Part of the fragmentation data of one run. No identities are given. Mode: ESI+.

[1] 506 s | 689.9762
87.0514	173
99.0866	211
103.0440	452
108.0928	166
115.0805	313
117.0964	999
157.1251	488
175.1376	560
186.1309	195
233.1789	503
255.1601	137
313.2000	252
331.2136	178
375.2003	371
389.2518	450
433.2454	340
447.2961	220
491.2867	489
505.3299	126
549.3232	371
607.3668	559
608.3712	137
663.4471	339
663.9639	125
665.4056	365
666.4191	166
686.4656	289
687.4374	149

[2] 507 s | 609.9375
87.0512	122
115.0811	122
117.0970	407
123.1228	100
133.0901	115
135.1216	114
149.1379	193
157.1257	117
175.1380	306
189.1681	146
203.1841	263
205.1996	121
217.1993	109
233.1824	150
285.2618	178
313.2018	191
331.2094	259
369.3542	999
370.3599	315
371.2406	196
389.2517	297
447.2933	266
505.3373	297
563.3754	226
606.3903	234
606.7171	168
606.8969	245
607.4003	187

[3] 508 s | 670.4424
87.0507	20
115.0819	19
117.0607	13
117.0972	51
157.1077	18
157.1275	23
175.1025	15
175.1386	51
186.1103	15
186.1281	18
233.1789	39
313.2041	26
331.2134	18
389.2187	37
389.2514	20
447.2604	25
447.2971	31
505.3035	25
506.2996	27
563.3430	21
564.3447	13
615.4106	14
621.3918	24
622.3888	17
641.4321	40
641.9409	24
668.4741	14
670.4408	999

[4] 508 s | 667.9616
99.0873	199
108.0937	215
115.0803	278
117.0604	222
117.0974	896
157.1090	229
157.1259	229
175.1378	695
186.1291	351
233.1798	435
291.2202	196
313.1989	251
331.1754	196
331.2092	169
389.2221	361
390.2171	174
447.2641	357
505.3036	211
563.3483	343
610.4075	177
621.3759	246
641.4369	298
641.9438	302
664.4302	230
664.7672	999
665.0998	639
665.4450	245
665.7781	168

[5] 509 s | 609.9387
99.0865	182
115.0805	131
117.0967	521
123.1224	125
135.1231	192
149.1379	135
157.1264	154
175.1398	365
177.1691	129
233.1814	127
255.1606	135
313.2031	152
331.2127	324
369.3541	999
370.3571	279
389.2544	316
403.2349	165
447.2951	408
505.3371	258
525.3026	126
561.3660	176
563.3723	240
564.3529	122
587.0524	179
606.4024	518
606.8948	510
607.0493	132
607.4012	215

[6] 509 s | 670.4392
87.0505	11
99.0868	15
115.0801	14
117.0609	25
117.0972	52
133.0925	10
157.1093	19
157.1273	14
175.1386	30
177.1181	8
186.1302	23
233.1800	30
313.2036	18
331.1785	17
331.2118	12
371.2404	10
389.2165	34
389.2514	31
447.2586	18
447.2978	23
448.2610	11
505.3028	28
505.3378	21
563.3455	21
621.3884	19
641.4394	32
641.9391	21
670.4410	999

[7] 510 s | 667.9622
99.0861	238
108.0924	125
115.0810	167
117.0610	335
117.0969	633
157.1081	179
157.1283	135
175.1386	451
186.1275	142
233.1784	346
331.1747	153
371.2375	128
389.2174	239
389.2518	234
447.2567	311
447.2947	185
505.3007	362
563.3425	186
610.4097	165
621.3882	266
622.3857	203
641.4391	289
641.9394	201
664.4575	233
664.7654	924
665.0997	999
665.4316	612
665.7678	317

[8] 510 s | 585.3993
89.0670	299
99.0869	353
117.0957	999
133.0923	518
144.0841	232
157.1261	337
175.1385	391
177.1200	252
233.1792	637
313.1998	332
331.2141	532
371.2418	215
389.2527	692
390.2546	219
433.2723	232
433.7550	232
437.2373	480
447.2939	759
448.2979	307
462.2864	227
491.3076	254
495.2780	324
505.3359	516
519.2695	208
553.3240	341
563.3838	204
583.3833	339
585.3935	381

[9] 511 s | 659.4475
89.0662	174
99.0860	368
115.0810	414
117.0611	491
117.0968	999
133.0907	171
144.0826	201
157.1289	438
175.1013	281
175.1380	458
176.1382	176
177.1169	248
233.1793	449
255.1584	171
291.1909	230
313.1677	177
313.1983	232
331.2070	179
371.2411	177
389.2156	279
447.2590	752
505.3008	431
563.3445	679
607.4069	201
621.3896	440
622.3870	180
656.4268	415
657.4732	371

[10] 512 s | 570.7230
115.0808	368
117.0974	999
133.0933	372
166.0949	155
175.1388	325
177.1172	351
233.1786	259
255.1662	170
313.1947	370
324.1885	164
331.2133	446
371.2437	327
382.2227	187
389.2531	706
393.2152	444
429.2883	157
437.2426	178
440.2721	168
447.2931	574
451.2537	308
465.2331	160
469.2924	289
505.3344	678
509.2932	200
528.3421	164
563.3792	387
567.3494	538
568.3427	160

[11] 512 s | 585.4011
81.0779	335
115.0814	314
117.0982	824
133.0922	346
144.0836	492
157.1080	339
157.1280	360
175.1381	699
177.1187	370
210.1237	356
221.1434	318
331.2148	577
389.2558	981
404.2457	353
404.7403	314
433.2682	339
437.2397	702
447.2933	999
462.2852	314
505.3427	356
519.2678	370
520.2635	339
520.3202	377
549.3450	468
553.3231	639
563.3727	339
582.3940	412
583.3944	845

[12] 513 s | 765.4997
87.0496	19
99.0859	18
103.0437	27
115.0812	27
117.0958	99
157.1097	33
157.1268	23
175.1388	62
186.1299	34
233.1779	31
291.2203	15
313.2031	16
331.2109	15
347.1702	17
371.2429	19
389.2570	39
405.2129	26
447.2933	32
463.2539	22
505.3322	26
521.2957	28
563.3813	25
579.3295	22
637.3786	32
695.4189	38
696.4258	17
753.4618	33
765.5007	999

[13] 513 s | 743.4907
99.0868	21
103.0458	25
115.0821	21
117.0970	85
147.0701	15
157.1096	25
157.1256	27
175.1379	64
186.1296	50
233.1799	49
255.1600	16
313.2025	33
331.2119	24
361.1861	21
371.2441	19
389.2545	44
390.2572	15
419.2310	23
447.2947	44
477.2694	24
505.3318	21
535.3110	26
563.3779	16
593.3544	34
651.3929	40
679.4597	14
709.4377	29
743.4871	999

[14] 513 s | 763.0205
87.0505	246
99.0865	369
103.0444	232
108.0927	195
115.0819	219
117.0960	999
157.1090	350
157.1263	239
175.1389	666
186.1291	314
233.1783	447
291.2190	149
313.2019	156
331.2128	254
371.2458	175
389.2548	405
405.2105	278
447.2948	379
463.2520	206
505.3357	173
521.2914	230
563.3796	242
579.3373	267
637.3743	255
695.4225	257
753.4593	237
759.5098	327
760.0119	180

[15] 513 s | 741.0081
99.0869	274
103.0451	285
108.0924	140
115.0796	191
117.0970	999
147.0709	162
157.1095	320
157.1266	310
175.1378	689
186.1288	255
215.1505	189
233.1783	309
313.2052	167
361.1865	240
371.2432	162
389.2542	339
419.2249	197
447.2957	359
477.2710	229
505.3349	245
535.3129	226
563.3740	168
593.3541	221
621.4207	151
651.3920	322
709.4391	176
737.5005	214
738.0031	133

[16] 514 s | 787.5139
87.0505	37
99.0871	54
103.0457	30
115.0817	52
117.0966	146
157.1269	70
158.0802	47
175.1379	126
186.1303	56
215.1494	29
233.1799	59
291.2225	32
313.2013	46
331.2143	27
371.2419	35
389.2519	59
447.2992	75
449.2401	28
505.3335	30
507.2788	46
563.3760	32
565.3220	33
621.4153	27
623.3608	37
681.4026	35
739.4485	46
740.4498	23
787.5133	999

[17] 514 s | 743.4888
87.0513	18
99.0863	30
103.0457	23
108.0917	13
115.0807	16
117.0962	69
157.1093	30
157.1260	20
175.1381	46
186.1289	28
205.1087	15
233.1804	29
313.2014	19
331.2099	19
361.1858	22
371.2433	14
389.2526	39
419.2280	35
447.2974	43
477.2703	32
505.3374	25
535.3090	21
563.3785	24
593.3531	31
621.4221	15
651.3939	41
709.4327	30
743.4873	999

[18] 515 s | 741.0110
87.0501	150
99.0858	253
103.0446	218
108.0927	137
115.0819	218
117.0967	999
157.1102	250
157.1262	252
175.1382	739
186.1277	310
205.1121	176
215.1484	146
233.1782	508
313.2029	165
361.1867	229
389.2513	423
419.2268	268
447.2944	358
467.3130	182
477.2676	179
496.3302	138
505.3379	260
535.3114	211
563.3768	136
593.3539	214
651.3959	286
709.4414	251
737.4987	253

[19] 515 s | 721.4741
87.0501	21
99.0867	26
103.0449	34
108.0934	22
115.0803	18
117.0968	94
157.1077	28
157.1284	25
175.1369	58
186.1275	29
233.1794	39
313.1988	18
357.1900	14
371.2424	19
375.2041	25
389.2561	48
433.2413	33
447.2993	47
491.2837	25
505.3364	25
549.3223	30
563.3808	13
607.3666	27
608.3732	17
665.4094	34
692.4703	15
718.4674	20
721.4743	999

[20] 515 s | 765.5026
99.0854	25
103.0451	26
115.0797	25
117.0971	110
157.1096	21
157.1277	32
175.1369	67
186.1287	34
233.1787	38
249.1373	17
255.1621	16
331.2104	47
347.1691	31
389.2531	42
405.2130	23
447.2937	44
463.2558	27
505.3356	27
521.2927	35
563.3763	19
579.3333	27
637.3802	27
638.3775	17
679.4692	19
695.4180	38
696.4150	16
753.4584	45
765.5002	999

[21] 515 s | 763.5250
87.0503	276
99.0863	210
103.0444	232
115.0816	375
117.0968	999
157.1086	229
157.1261	311
163.1035	194
175.1378	967
186.1288	232
215.1497	168
233.1806	526
291.2213	186
313.2032	194
389.2545	434
447.2974	343
463.2547	315
505.3372	353
521.3001	312
563.3766	217
579.3378	215
637.3710	215
695.4185	209
753.4626	354
759.5148	291
759.8551	190
760.0138	649
760.5210	272

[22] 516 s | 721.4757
87.0496	14
99.0863	18
103.0446	32
117.0968	67
133.0921	16
157.1109	22
157.1269	22
161.0860	17
175.1377	56
186.1294	19
215.1472	14
233.1783	23
313.2014	21
331.2118	22
371.2409	13
375.2017	27
389.2552	32
433.2440	26
447.2940	27
491.2854	28
505.3343	14
549.3273	31
563.3784	14
607.3643	27
608.3707	12
665.4088	27
692.4681	13
721.4744	999

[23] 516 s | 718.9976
81.0376	174
87.0505	170
99.0883	287
103.0452	496
115.0803	272
117.0965	999
137.1127	172
157.1115	432
157.1256	429
161.0866	183
175.1379	897
186.1300	282
219.1281	177
233.1801	465
291.2207	185
313.2023	259
375.1947	192
389.2511	404
433.2430	332
447.2960	312
491.2859	467
505.3358	305
549.3297	442
563.3710	233
607.3693	414
665.4042	446
692.4758	290
715.4893	265

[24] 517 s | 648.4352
87.0499	63
115.0827	114
117.0977	289
133.0909	70
157.1275	87
175.1379	127
177.1174	60
233.1784	85
313.2004	60
337.2373	133
389.2585	116
447.2953	203
448.2935	59
505.3336	88
563.3852	78
590.7332	186
591.0658	186
591.4081	71
612.4166	294
612.9141	169
613.4200	121
615.3864	55
621.4199	91
645.0743	88
645.4374	71
645.4783	123
646.4785	60
648.4300	999

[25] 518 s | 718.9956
87.0497	216
99.0872	310
103.0449	500
108.0922	161
115.0802	298
117.0960	999
157.1270	425
161.0842	164
175.1376	550
186.1295	200
215.1518	177
233.1791	345
291.2220	135
331.2159	164
375.1941	127
389.2519	318
433.2451	306
447.2976	308
491.2878	302
505.3339	175
549.3190	307
607.3711	324
665.4112	314
666.4099	135
692.4716	127
692.9707	151
715.4919	228
715.9831	320

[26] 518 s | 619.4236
87.0506	340
89.0663	262
99.0855	614
108.0933	204
115.0821	258
117.0966	918
133.0921	400
175.1372	854
186.1319	213
188.1121	191
233.1772	258
313.2016	317
331.2115	422
389.2550	999
397.2404	174
426.2583	210
437.2327	181
447.2905	689
481.2657	448
487.3340	194
505.3362	480
506.3435	203
513.3209	318
539.3000	296
542.3374	214
563.3792	265
597.3452	506
598.3443	182

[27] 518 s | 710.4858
87.0502	212
89.0663	177
99.0865	311
115.0807	340
117.0961	999
133.0918	478
144.0818	177
157.1293	232
161.0856	177
166.0973	195
175.1378	677
233.1791	287
375.2024	195
433.2451	206
447.2943	191
491.2895	420
549.3293	280
607.3640	312
649.7635	187
654.1011	237
654.4409	319
654.7712	223
665.4101	222
707.4714	629
707.9600	390
708.1298	224
708.4470	356
708.7932	280

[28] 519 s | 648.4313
89.0691	31
99.0852	35
115.0813	42
117.0966	123
131.0760	57
157.1276	36
175.1368	52
233.1789	63
337.2367	31
389.2558	68
403.2331	61
429.2820	31
447.2981	80
461.2719	46
491.3233	30
505.3380	80
545.3790	35
563.3797	59
590.7303	49
591.0709	39
612.4160	292
612.9195	269
613.4210	112
645.0804	97
645.4145	102
645.4748	67
645.7394	42
648.4265	999

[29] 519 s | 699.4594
87.0495	23
99.0866	14
115.0824	17
117.0603	20
117.0968	67
133.0921	27
144.0826	15
157.1071	14
157.1283	17
175.1376	51
186.1283	15
233.1785	22
313.1997	22
331.2106	14
389.2214	22
389.2499	27
447.2627	29
447.2934	40
505.3051	27
505.3303	26
563.3464	30
621.3834	20
639.4216	19
670.4597	39
670.9637	14
679.4282	22
697.4439	15
699.4613	999

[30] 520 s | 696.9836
87.0491	239
99.0860	262
108.0934	167
115.0806	267
117.0596	264
117.0971	999
133.0903	342
144.0827	204
157.1272	391
175.1375	821
177.1161	171
186.1266	147
233.1777	380
313.2056	158
331.2090	186
371.2427	143
389.2183	339
389.2519	250
447.2614	315
447.2929	312
505.2995	312
563.3404	229
621.3898	162
622.3913	173
639.4316	139
670.4561	399
670.9608	243
679.4191	307

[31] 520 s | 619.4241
89.0648	295
99.0854	531
115.0808	622
117.0973	999
133.0934	855
144.0821	377
157.1110	255
157.1269	334
166.0945	342
175.1380	818
177.1177	262
233.1789	679
313.2016	400
331.2104	441
389.2543	809
447.2934	906
455.2749	282
481.2661	579
484.8042	311
505.3345	733
506.3486	270
539.3040	303
542.3380	327
558.0192	327
563.3745	521
571.3627	342
597.3447	698
600.3820	278

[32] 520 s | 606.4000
87.0504	32
89.0671	31
115.0822	46
117.0962	122
131.0741	30
133.0921	35
166.0941	30
175.1383	70
313.2041	51
331.2092	56
371.2449	42
389.2526	122
433.2623	36
437.2401	45
447.2956	130
448.3009	30
462.2812	53
491.3026	40
495.2888	44
505.3358	81
520.3284	51
549.3467	44
553.3212	62
563.3790	67
603.4103	55
603.7045	35
604.3904	38
606.3979	999

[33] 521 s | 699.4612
87.0507	15
99.0858	21
115.0813	22
117.0603	28
117.0961	54
133.0912	15
157.1100	15
157.1278	17
175.1373	43
186.1294	29
215.1498	11
233.1775	27
255.1608	14
313.2015	18
331.2088	22
389.2193	29
389.2516	31
447.2630	30
447.2938	45
505.3015	30
505.3348	24
563.3406	31
621.3937	32
670.4592	39
670.9599	30
671.4645	14
679.4265	31
699.4603	999

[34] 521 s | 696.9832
87.0496	259
99.0869	251
115.0807	240
117.0607	297
117.0974	999
133.0923	253
157.1084	326
157.1268	246
175.1023	137
175.1386	702
177.1179	143
186.1275	207
233.1778	419
313.2020	212
331.2071	248
389.2178	303
389.2552	378
447.2601	414
447.2933	339
505.2988	457
506.3293	148
563.3392	342
621.3808	391
639.7604	155
670.4628	273
670.9633	206
679.4244	261
693.4700	267

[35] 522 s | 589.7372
89.0666	412
115.0815	300
117.0967	999
133.0898	402
157.1279	267
175.1384	598
177.1178	333
188.1102	256
233.1792	399
313.2020	387
331.2148	341
371.2357	230
389.2531	872
390.2585	325
393.2125	561
411.2503	320
440.2681	356
447.2953	943
448.2989	286
451.2520	304
505.3367	516
506.3367	225
509.2921	309
527.3315	285
563.3782	262
567.3318	612
585.3742	251
587.5514	258

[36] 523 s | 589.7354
115.0816	290
117.0968	886
133.0920	679
144.0826	279
175.1379	648
177.1164	325
186.1296	215
233.1801	247
313.2030	552
331.2096	419
371.2406	232
389.2545	851
390.2578	501
393.2110	422
429.2812	338
447.2933	999
448.3007	238
451.2577	410
469.2949	206
498.3131	282
505.3361	416
506.3419	256
509.2957	432
556.3519	229
563.3716	495
567.3376	673
586.3751	237
586.7155	295

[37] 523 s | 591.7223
89.0658	34
99.0852	32
117.0968	106
133.0911	59
157.1093	39
175.1392	110
233.1794	33
255.1574	37
313.1989	60
331.2137	77
353.2048	39
371.2411	55
389.2550	134
390.2557	37
393.2089	86
411.2533	42
440.2731	39
447.2980	140
469.2914	34
498.3144	58
505.3380	110
509.2930	49
563.3746	54
564.3834	38
567.3381	71
588.6975	32
589.6765	30
591.7233	999

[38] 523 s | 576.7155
87.0508	46
89.0652	33
117.0973	242
133.0915	75
166.0967	32
175.1381	67
233.1771	43
255.1604	48
313.2019	56
331.2128	105
349.1888	66
371.2424	63
387.2393	37
389.2507	163
390.2592	44
407.2287	64
418.2597	43
429.2832	41
447.2896	163
465.2703	57
476.2959	70
505.3314	133
506.3277	35
523.3151	72
563.3787	58
574.0336	42
574.3640	41
576.7112	999

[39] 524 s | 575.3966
87.0520	151
89.0648	183
99.0876	167
117.0972	537
133.0905	297
157.1064	150
157.1271	178
175.1378	555
177.1157	141
255.1606	161
313.2017	482
331.2125	161
332.2170	158
349.1889	206
371.2390	329
389.2528	999
390.2675	220
407.2299	382
447.2939	703
448.2909	152
476.2990	233
505.3318	661
523.3067	284
541.3373	126
563.3786	335
573.3639	236

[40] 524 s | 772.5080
87.0515	20
99.0867	31
103.0455	27
117.0960	68
157.1082	31
157.1249	19
175.1385	49
186.1281	38
233.1801	35
313.1996	19
331.2124	16
361.1872	20
371.2412	15
389.2515	43
419.2287	28
447.2929	35
477.2680	25
505.3361	32
535.3119	28
563.3780	19
593.3572	26
621.4167	17
651.3931	42
679.4644	15
709.4366	35
767.4785	33
768.4816	18
772.5084	999

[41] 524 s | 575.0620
87.0504	270
99.0838	204
115.0818	338
117.0962	897
133.0931	465
175.1399	414
177.1186	222
233.1801	507
255.1632	208
313.1993	310
331.2104	274
349.1895	553
360.2104	178
371.2443	352
389.2539	999
390.2567	266
407.2274	270
418.2521	199
429.2874	260
447.2924	641
448.2926	221
465.2747	231
476.2943	234
505.3283	807
523.3121	308
563.3824	579
564.3768	188
573.3773	206

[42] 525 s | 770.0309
87.0507	249
99.0862	260
103.0466	308
108.0922	215
115.0819	239
117.0967	999
147.0707	175
157.1273	339
172.0976	153
175.1379	695
186.1298	283
205.1128	242
215.1514	221
233.1790	478
331.2124	178
361.1840	225
389.2551	276
419.2281	270
447.2960	330
477.2703	230
505.3396	274
535.3096	299
593.3492	300
621.4189	146
651.3961	283
709.4404	317
767.4835	349
768.4897	213

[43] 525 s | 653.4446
87.0498	419
89.0658	273
99.0857	263
115.0812	284
117.0962	999
133.0916	829
157.1272	530
175.1372	525
177.1178	557
233.1798	277
389.2509	400
393.2121	231
435.2540	241
447.2850	502
505.3369	377
507.3135	244
537.3204	247
563.3760	319
593.3775	299
595.3956	651
595.7318	695
596.0710	505
625.3757	251
649.7561	292
650.0928	790
650.4216	866
651.0844	232
651.4291	269

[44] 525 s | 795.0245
99.0863	36
103.0447	39
115.0809	34
117.0966	125
157.1130	37
157.1270	61
175.1380	101
186.1296	52
233.1798	42
291.2208	20
313.2036	32
331.2155	24
347.1714	20
389.2529	59
405.2120	34
447.2939	75
448.2968	20
463.2526	42
505.3399	35
521.2964	28
563.3805	39
579.3408	34
621.4219	26
637.3790	42
695.4155	44
753.4572	32
791.5144	32
795.0237	999

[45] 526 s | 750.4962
99.0850	17
103.0444	25
115.0806	17
117.0966	76
157.1075	27
157.1278	22
175.1387	44
186.1292	21
233.1776	35
317.1593	16
375.2025	24
389.2549	39
433.2417	27
447.2953	35
491.2820	29
505.3365	35
549.3298	29
563.3762	25
607.3651	28
621.4241	16
665.4058	38
723.4512	26
747.4849	78
747.8204	101
748.1575	68
748.4922	35
748.8171	15
750.4945	999

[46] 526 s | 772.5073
99.0865	35
103.0458	24
115.0815	30
117.0966	75
147.0713	20
157.1094	41
157.1269	34
172.0956	15
175.1385	64
186.1296	32
205.1135	19
233.1797	32
361.1867	25
371.2417	19
389.2533	41
419.2271	20
447.2954	42
448.2961	16
477.2701	18
505.3342	32
535.3136	26
563.3790	21
593.3558	39
651.3922	36
709.4329	38
767.4722	31
768.4833	15
772.5071	999

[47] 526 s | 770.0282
87.0505	151
99.0855	248
103.0446	290
108.0911	144
115.0804	172
117.0971	999
157.1095	263
157.1284	251
175.1378	508
186.1284	268
205.1113	144
233.1803	356
291.2196	151
313.2036	175
389.2546	296
419.2273	180
447.2957	274
477.2680	269
505.3335	224
535.3111	217
563.3770	198
593.3537	216
651.4002	206
709.4334	242
766.0156	129
766.5191	258
767.4773	315
768.4741	154

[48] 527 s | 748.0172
87.0495	161
99.0862	168
103.0449	190
108.0914	155
115.0809	194
117.0972	577
157.1101	225
157.1266	300
175.1376	503
186.1287	237
233.1789	280
313.1980	141
375.2020	176
389.2520	280
433.2432	219
447.2957	336
491.2823	279
505.3345	156
563.3792	189
607.3690	230
665.4099	195
666.4122	146
723.4493	294
744.8459	999
745.1780	944
745.5154	914
745.8489	346
746.1877	163

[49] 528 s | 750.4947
99.0846	19
103.0450	20
115.0820	17
117.0970	73
157.1075	23
157.1274	30
175.1381	54
186.1294	38
233.1806	21
313.2003	19
331.2139	17
375.2008	16
389.2537	40
433.2438	33
447.2940	37
491.2834	31
505.3362	31
549.3287	36
563.3819	23
607.3692	20
621.4194	25
665.4088	21
723.4513	38
747.4869	97
747.8226	76
748.1517	61
748.4863	32
750.4953	999

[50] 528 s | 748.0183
99.0879	148
103.0448	118
115.0802	125
117.0967	420
157.1090	95
157.1283	210
175.1372	386
186.1290	160
233.1781	254
331.2156	120
375.1991	113
389.2532	185
433.2420	172
447.2939	194
491.2825	107
505.3358	181
549.3270	137
563.3827	80
607.3720	96
665.4069	157
723.4561	154
744.4996	190
744.8456	813
745.0094	86
745.1803	999
745.5154	743
745.8495	344
746.1870	150

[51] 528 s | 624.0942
87.0492	83
99.0861	128
115.0799	121
117.0965	519
133.0914	242
157.1275	118
175.1384	261
177.1165	129
233.1782	113
313.2011	110
371.2403	132
389.2540	282
437.2330	98
447.2926	249
491.3099	88
492.3187	77
505.3316	210
535.3431	77
540.0126	103
556.3419	83
563.3810	121
620.7368	81
621.0714	83
621.4147	195
622.0297	999
622.4231	78

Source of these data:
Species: Mus musculus
Acquired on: impact
Study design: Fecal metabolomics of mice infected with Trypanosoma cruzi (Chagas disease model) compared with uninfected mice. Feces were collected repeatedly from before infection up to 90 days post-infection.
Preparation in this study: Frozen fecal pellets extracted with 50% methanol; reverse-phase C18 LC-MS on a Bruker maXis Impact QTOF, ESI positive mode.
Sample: infection phase: post; material: feces; latitude and longitude as deposited: 32.84 N, 117.26 W; method: LC-MS C18 positive ESI, maXis Impact; treatment: uninfected control; health: healthy; extract: 50% methanol; time: day 17 post-infection
